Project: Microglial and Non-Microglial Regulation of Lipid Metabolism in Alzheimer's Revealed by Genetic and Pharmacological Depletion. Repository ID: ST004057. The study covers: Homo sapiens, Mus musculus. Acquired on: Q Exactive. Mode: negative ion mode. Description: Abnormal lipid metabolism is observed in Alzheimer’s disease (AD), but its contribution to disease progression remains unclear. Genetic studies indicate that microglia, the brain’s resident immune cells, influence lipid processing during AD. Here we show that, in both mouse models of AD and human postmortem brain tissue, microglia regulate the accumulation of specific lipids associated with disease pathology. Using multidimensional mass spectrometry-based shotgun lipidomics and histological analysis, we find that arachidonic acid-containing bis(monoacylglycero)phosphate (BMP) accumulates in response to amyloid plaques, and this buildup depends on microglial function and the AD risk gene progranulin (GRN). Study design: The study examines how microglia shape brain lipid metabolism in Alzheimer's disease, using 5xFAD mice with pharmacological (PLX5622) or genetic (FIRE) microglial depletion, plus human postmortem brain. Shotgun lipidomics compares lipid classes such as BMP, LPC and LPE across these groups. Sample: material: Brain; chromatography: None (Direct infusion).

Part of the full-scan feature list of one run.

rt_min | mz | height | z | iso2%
0.24 | 772.580 | 7.6e4 | - | -
0.24 | 859.658 | 5.8e4 | - | -
0.24 | 838.519 | 5.6e4 | - | -
0.24 | 818.606 | 5.5e4 | 1 | -
0.24 | 685.550 | 4.4e4 | - | -
0.24 | 738.518 | 4.0e4 | - | -
0.25 | 776.340 | 4.3e4 | - | -
0.26 | 834.575 | 8.0e4 | - | -
0.32 | 588.019 | 3.0e2 | - | -
0.33 | 587.998 | 2.9e2 | - | -
0.33 | 587.001 | 1.6e2 | - | -
0.34 | 588.008 | 2.9e2 | - | -
0.35 | 587.977 | 1.7e2 | - | -
0.36 | 586.946 | 2.7e2 | - | -
0.36 | 586.980 | 2.0e2 | 2 | -
0.42 | 587.488 | 1.8e2 | - | -
0.42 | 587.465 | 1.7e2 | - | -
0.43 | 586.898 | 1.7e2 | - | -
0.43 | 587.909 | 3.9e2 | - | -
0.43 | 587.918 | 3.2e2 | - | -
0.44 | 586.939 | 1.9e2 | - | -
0.48 | 587.945 | 2.6e2 | - | -
0.49 | 586.919 | 2.6e2 | 2 | -
0.49 | 587.428 | 2.0e2 | - | -
0.50 | 586.852 | 2.9e2 | - | -
0.51 | 587.399 | 3.0e2 | - | -
0.51 | 586.869 | 2.0e2 | 2 | -
0.51 | 587.879 | 1.8e2 | - | -
0.52 | 587.890 | 2.9e2 | - | -
0.54 | 587.955 | 2.4e2 | - | -
0.58 | 573.375 | 6.3e4 | - | -
0.59 | 838.537 | 7.8e4 | - | -
0.60 | 837.472 | 7.4e4 | - | -
0.60 | 552.270 | 7.3e4 | - | -
0.60 | 907.596 | 6.6e4 | - | -
0.60 | 663.436 | 5.2e4 | - | -
0.61 | 796.463 | 7.4e4 | - | -
0.61 | 944.425 | 6.7e4 | - | -
0.61 | 846.477 | 6.3e4 | - | -
0.61 | 873.637 | 6.2e4 | - | -
0.62 | 759.470 | 7.4e4 | - | -
0.63 | 831.486 | 7.9e4 | - | -
0.63 | 786.498 | 7.5e4 | - | -
0.63 | 501.279 | 7.0e4 | - | -
0.64 | 782.405 | 7.9e4 | - | -
0.64 | 926.516 | 6.9e4 | - | -
0.64 | 840.362 | 6.2e4 | - | -
0.64 | 719.538 | 5.4e4 | - | -
0.65 | 824.351 | 6.0e4 | - | -
0.66 | 778.533 | 7.5e4 | - | -
0.66 | 864.501 | 6.8e4 | - | -
0.67 | 795.593 | 7.1e4 | - | -
0.67 | 913.460 | 6.9e4 | - | -
0.68 | 822.478 | 7.5e4 | - | -
0.68 | 591.400 | 6.8e4 | - | -
0.72 | 684.471 | 6.4e4 | - | -
0.72 | 835.573 | 6.3e4 | - | -
0.72 | 911.463 | 6.1e4 | - | -
0.73 | 838.366 | 4.7e4 | - | -
0.73 | 806.465 | 4.3e4 | - | -
0.76 | 856.514 | 7.6e4 | - | -
0.77 | 920.589 | 7.6e4 | - | -
0.77 | 952.439 | 7.5e4 | - | -
0.77 | 725.528 | 7.4e4 | - | -
0.77 | 529.310 | 7.2e4 | - | -
0.77 | 819.610 | 6.2e4 | - | -
0.79 | 864.501 | 6.9e4 | - | -
0.80 | 818.606 | 7.3e4 | - | -
0.81 | 831.487 | 7.7e4 | - | -
0.81 | 632.445 | 7.6e4 | - | -
0.81 | 719.537 | 7.0e4 | - | -
0.82 | 628.380 | 7.6e4 | - | -
0.82 | 791.596 | 7.3e4 | - | -
0.82 | 859.658 | 6.5e4 | - | -
0.84 | 622.356 | 7.8e4 | - | -
0.86 | 950.441 | 6.4e4 | - | -
0.88 | 784.440 | 7.0e4 | - | -
0.91 | 906.592 | 7.3e4 | - | -
0.91 | 529.310 | 6.9e4 | - | -
0.94 | 590.497 | 7.3e4 | - | -
0.94 | 873.637 | 6.6e4 | - | -
0.94 | 911.464 | 6.2e4 | - | -
0.95 | 655.504 | 7.6e4 | - | -
0.96 | 742.494 | 6.3e4 | - | -
0.97 | 500.252 | 7.1e4 | - | -
0.97 | 849.572 | 7.0e4 | - | -
0.97 | 629.373 | 6.9e4 | - | -
0.97 | 899.488 | 6.4e4 | - | -
0.98 | 818.484 | 7.4e4 | - | -
0.98 | 571.108 | 7.0e4 | - | -
0.98 | 886.467 | 6.1e4 | - | -
0.99 | 889.668 | 7.3e4 | - | -
0.99 | 926.929 | 6.0e4 | - | -
0.99 | 820.928 | 5.7e4 | - | -
1.00 | 599.317 | 8.0e4 | - | -
1.00 | 846.477 | 7.5e4 | - | -
1.00 | 565.366 | 6.8e4 | - | -
1.00 | 857.536 | 6.1e4 | - | -
1.01 | 796.462 | 8.0e4 | - | -
1.01 | 808.678 | 6.1e4 | - | -
